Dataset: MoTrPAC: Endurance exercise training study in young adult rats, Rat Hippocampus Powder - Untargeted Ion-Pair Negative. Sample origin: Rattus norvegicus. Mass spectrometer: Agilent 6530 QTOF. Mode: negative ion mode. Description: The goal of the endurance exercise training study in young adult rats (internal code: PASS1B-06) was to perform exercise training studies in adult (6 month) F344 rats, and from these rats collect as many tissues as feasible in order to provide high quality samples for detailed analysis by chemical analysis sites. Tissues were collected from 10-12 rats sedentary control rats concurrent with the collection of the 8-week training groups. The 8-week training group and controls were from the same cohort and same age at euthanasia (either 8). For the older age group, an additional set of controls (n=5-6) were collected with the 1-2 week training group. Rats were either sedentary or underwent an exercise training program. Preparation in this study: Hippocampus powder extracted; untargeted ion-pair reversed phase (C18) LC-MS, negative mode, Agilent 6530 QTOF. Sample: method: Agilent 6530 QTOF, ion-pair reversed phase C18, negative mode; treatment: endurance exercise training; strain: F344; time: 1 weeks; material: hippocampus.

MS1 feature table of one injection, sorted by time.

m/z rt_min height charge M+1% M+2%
693.114 2.48 1.1e3 - - -
401.051 2.50 4.1e3 - - -
441.006 2.50 3.4e3 - - -
560.148 2.50 1.8e3 - - -
628.038 2.50 1.7e3 - - -
443.002 2.50 1.6e3 - - -
585.099 2.50 1.5e3 - - -
652.090 2.50 1.4e3 - - -
464.038 2.50 1.3e3 - - -
616.073 2.50 1.3e3 - - -
658.112 2.50 1.2e3 - - -
781.113 2.50 1.1e3 - - -
99.926 2.51 2.4e3 - - -
407.068 2.51 1.7e3 - - -
591.115 2.51 1.6e3 - - -
376.098 2.51 1.5e3 - - -
498.017 2.51 1.4e3 - - -
607.085 2.51 1.3e3 - - -
565.034 2.51 1.3e3 - - -
618.057 2.51 1.2e3 - - -
499.020 2.51 1.1e3 - - -
423.033 2.53 3.8e3 - - -
429.050 2.53 2.4e3 - - -
132.924 2.53 2.3e3 - - -
692.052 2.53 1.6e3 - - -
550.055 2.53 1.4e3 - - -
458.102 2.53 1.2e3 - - -
505.035 2.55 2.7e3 - - -
523.009 2.55 2.0e3 - - -
540.972 2.55 1.8e3 - - -
483.054 2.55 1.7e3 - - -
587.030 2.55 1.3e3 - - -
516.992 2.55 1.2e3 - - -
217.003 2.56 3.1e3 - - -
474.968 2.56 2.2e3 - - -
392.964 2.56 1.4e3 - - -
680.959 2.56 1.3e3 - - -
557.973 2.56 1.3e3 - - -
714.956 2.56 1.3e3 - - -
374.993 2.58 1.8e3 - - -
620.995 2.58 1.8e3 - - -
656.951 2.58 1.7e3 - - -
476.963 2.58 1.6e3 - - -
1122.961 2.60 4.3e3 - - -
141.017 2.60 2.6e3 - - -
638.968 2.60 2.5e3 1 30 -
456.995 2.60 1.8e3 - - -
598.957 2.60 1.7e3 - - -
796.954 2.60 1.2e3 - - -
596.952 2.60 1.2e3 - - -
531.977 2.60 1.0e3 - - -
463.010 2.61 2.9e3 - - -
398.982 2.61 1.5e3 - - -
592.938 2.61 1.4e3 - - -
720.976 2.61 1.3e3 - - -
576.941 2.61 1.1e3 - - -
481.988 2.61 1.0e3 - - -
381.009 2.63 2.3e3 - - -
638.974 2.63 2.2e3 1 35 -
299.006 2.63 1.8e3 - - -
498.983 2.63 1.6e3 - - -
756.943 2.63 1.4e3 - - -
482.980 2.63 1.4e3 - - -
720.967 2.63 1.2e3 - - -
532.918 2.63 1.1e3 - - -
614.923 2.63 1.0e3 - - -
416.979 2.63 1.0e3 - - -
562.987 2.65 1.4e3 - - -
550.889 2.65 1.3e3 - - -
674.941 2.65 1.3e3 - - -
632.955 2.65 1.2e3 - - -
658.941 2.66 1.3e3 - - -
572.834 2.66 1.2e3 - - -
712.885 2.66 1.0e3 - - -
614.984 2.66 1.0e3 - - -
518.952 2.68 1.1e3 - - -
672.937 2.68 1.1e3 - - -
580.984 2.70 1.6e3 - - -
556.970 2.71 2.8e3 - - -
480.985 2.71 2.6e3 - - -
558.965 2.71 1.6e3 - - -
732.930 2.71 1.2e3 - - -
700.918 2.71 1.1e3 - - -
529.923 2.71 1.1e3 - - -
662.985 2.71 1.1e3 - - -
234.976 2.73 2.1e3 - - -
574.951 2.80 1.7e3 - - -
532.927 2.80 1.2e3 - - -
422.997 2.81 1.3e3 - - -
616.925 2.81 1.2e3 - - -
610.904 2.86 1.2e3 - - -
129.061 3.00 1.2e3 - - -
574.951 3.15 1.2e3 - - -
616.922 3.15 1.2e3 - - -
217.003 3.18 2.2e3 - - -
556.971 3.20 1.9e3 - - -
580.987 3.20 1.0e3 - - -
516.955 3.21 1.6e3 - - -
580.980 3.21 1.1e3 - - -
558.965 3.23 1.3e3 - - -
534.926 3.23 1.0e3 - - -
498.983 3.25 1.4e3 - - -
574.944 3.25 1.2e3 - - -
658.940 3.26 1.0e3 - - -
299.007 3.28 1.4e3 - - -
529.924 3.29 1.6e3 - - -
159.940 3.29 1.2e3 - - -
398.981 3.31 1.0e3 - - -
216.854 3.33 3.1e3 - - -
504.999 3.33 1.1e3 - - -
118.925 3.34 1.2e3 - - -
616.931 3.36 1.0e3 - - -
511.951 3.43 1.1e3 - - -
480.985 3.49 1.7e3 - - -
576.935 3.49 1.1e3 - - -
722.027 3.59 1.2e3 - - -
716.010 3.59 1.0e3 - - -
436.108 3.63 2.7e3 - - -
247.972 3.64 1.8e3 - - -
202.981 3.64 1.2e3 - - -
351.015 3.64 1.1e3 - - -
639.080 3.64 1.0e3 - - -
246.973 3.66 4.1e3 - - -
617.099 3.66 1.4e3 - - -
133.924 3.68 1.4e3 - - -
165.960 3.68 1.1e3 - - -
185.971 3.69 1.1e3 - - -
100.934 3.71 3.8e3 - - -
346.012 3.71 1.8e3 - - -
337.062 3.73 1.5e3 - - -
478.099 3.73 1.3e3 - - -
202.984 3.73 1.3e3 - - -
184.972 3.74 4.6e3 - - -
98.025 3.74 1.3e3 - - -
293.099 3.74 1.2e3 - - -
349.019 3.76 3.0e3 1 18 -
267.073 3.76 2.6e3 - - -
1067.048 3.76 1.0e3 - - -
227.961 3.78 4.0e3 - - -
678.064 3.78 1.9e3 - - -
347.017 3.78 1.2e3 - - -
243.976 3.81 1.2e3 - - -
535.154 3.83 2.5e3 1 41 -
367.999 3.84 1.8e3 - - -
181.977 3.84 1.3e3 - - -
599.127 3.88 1.0e3 - - -
515.046 3.91 1.8e3 - - -
718.017 3.91 1.2e3 - - -
500.080 3.93 1.5e3 - - -
700.045 3.93 1.3e3 1 44 -
522.063 3.93 1.3e3 - - -
516.048 3.93 1.2e3 - - -
537.027 3.94 1.4e3 - - -
722.029 3.94 1.3e3 1 68 -
540.035 3.94 1.3e3 - - -
353.028 3.96 1.8e3 - - -
740.002 3.98 1.1e3 - - -
216.853 4.03 1.9e3 - - -
1038.933 4.04 1.7e3 - - -
199.851 4.08 1.8e3 - - -
234.976 4.08 1.2e3 - - -
365.920 4.08 1.0e3 - - -
217.003 4.09 1.8e3 - - -
102.976 4.09 1.2e3 - - -
556.971 4.09 1.2e3 - - -
130.944 4.13 1.8e3 - - -
1051.945 4.13 1.4e3 - - -
516.954 4.13 1.3e3 - - -
565.171 4.13 1.2e3 - - -
1037.930 4.14 3.4e3 - - -
1040.039 4.14 2.5e3 1 38 -
1079.940 4.14 2.1e3 - - -
940.000 4.14 1.2e3 - - -
117.929 4.16 1.4e3 - - -
415.122 4.23 2.2e3 - - -
592.121 4.23 1.1e3 - - -
698.213 4.24 2.2e3 1 28 -
601.071 4.26 2.1e3 - - -
317.981 4.26 1.5e3 - - -
639.975 4.28 1.2e3 - - -
169.955 4.28 1.1e3 - - -
320.987 4.29 3.2e3 - - -
322.987 4.29 1.1e3 - - -
125.966 4.31 4.1e3 - - -
100.934 4.31 3.8e3 - - -
621.998 4.31 1.4e3 - - -
88.041 4.31 1.1e3 - - -
458.034 4.31 1.0e3 - - -
318.986 4.33 1.8e3 - - -
622.002 4.33 1.6e3 1 61 -
472.999 4.33 1.5e3 1 37 -
144.977 4.33 1.5e3 - - -
643.983 4.33 1.1e3 - - -
165.005 4.33 1.1e3 - - -
303.015 4.34 1.7e3 - - -
133.924 4.34 1.5e3 - - -
636.968 4.34 1.3e3 - - -
113.926 4.34 1.2e3 - - -
442.069 4.34 1.2e3 - - -
498.173 4.43 2.1e3 - - -
